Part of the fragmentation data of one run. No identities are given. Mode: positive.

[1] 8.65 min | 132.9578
(86.1171 15),(87.1242 18),(88.0546 10),(89.0011 100),(90.0619 5),(97.0553 3),(101.0273 65),(115.0551 6),(119.0836 2)

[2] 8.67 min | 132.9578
(87.1095 21),(88.0725 9),(89.0187 100),(90.0903 6),(101.0505 62),(105.1096 19),(115.1269 8),(119.1371 2)

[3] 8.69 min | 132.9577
(86.1083 13),(87.0972 21),(88.1178 8),(88.9847 100),(90.0352 6),(91.1131 3),(101.0631 78),(103.1075 2),(105.1039 21),(115.1555 6)

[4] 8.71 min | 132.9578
(86.1105 17),(87.0589 22),(88.0509 10),(88.9807 100),(89.9975 6),(97.0148 5),(101.0288 69),(105.0754 18),(115.0858 7),(118.9577 3)

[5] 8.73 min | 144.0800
(60.0352 2),(86.1043 6),(87.1035 2),(98.1222 68),(99.0925 12),(101.0617 14),(102.1134 6),(109.0715 3),(112.1497 100),(113.1207 8),(114.0925 2),(115.1454 11),(116.1262 32),(117.0808 65),(118.1251 4),(126.0951 40),(127.0276 81)

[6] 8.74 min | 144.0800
(99.0710 27),(100.0733 4),(101.0559 6),(102.1124 4),(111.0314 5),(112.1251 60),(116.1495 15),(117.0529 28),(126.1294 30),(127.0767 100)

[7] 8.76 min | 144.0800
(55.0538 6),(99.0641 26),(101.0790 16),(102.1359 13),(109.0327 2),(112.1017 50),(113.0509 3),(116.0309 34),(118.1058 9),(126.0510 40),(127.0128 100),(128.9940 3)

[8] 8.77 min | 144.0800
(58.0858 3),(70.0870 9),(88.0457 3),(99.1147 51),(101.1084 9),(109.0851 6),(111.0914 6),(112.0969 61),(113.0858 8),(115.1370 7),(117.1361 48),(118.1477 28),(126.0448 21),(127.0549 100),(129.9940 3)

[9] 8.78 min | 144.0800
(71.0800 2),(82.0579 6),(85.1186 2),(98.1186 27),(99.1238 28),(101.0936 10),(118.1335 7),(126.1501 3),(127.0799 100)

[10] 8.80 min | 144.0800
(112.0648 24),(113.1238 4),(115.0775 3),(116.1460 10),(117.1510 15),(118.1497 2),(126.1404 5),(127.1555 100),(128.1714 5)

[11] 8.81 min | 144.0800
(57.0068 4),(85.1148 7),(88.0357 8),(98.1331 28),(99.0983 62),(101.0793 2),(111.1048 5),(112.0803 29),(126.1641 12),(127.0998 100)

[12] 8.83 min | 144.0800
(100.0570 4),(111.1510 3),(112.0665 30),(127.1532 100)

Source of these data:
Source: Homo sapiens
Instrument: LTQ Orbitrap Velos (Thermo Scientific)
Study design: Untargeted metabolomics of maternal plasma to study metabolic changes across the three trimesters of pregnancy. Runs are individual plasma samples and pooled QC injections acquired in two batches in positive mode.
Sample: material: maternal plasma
Dataset: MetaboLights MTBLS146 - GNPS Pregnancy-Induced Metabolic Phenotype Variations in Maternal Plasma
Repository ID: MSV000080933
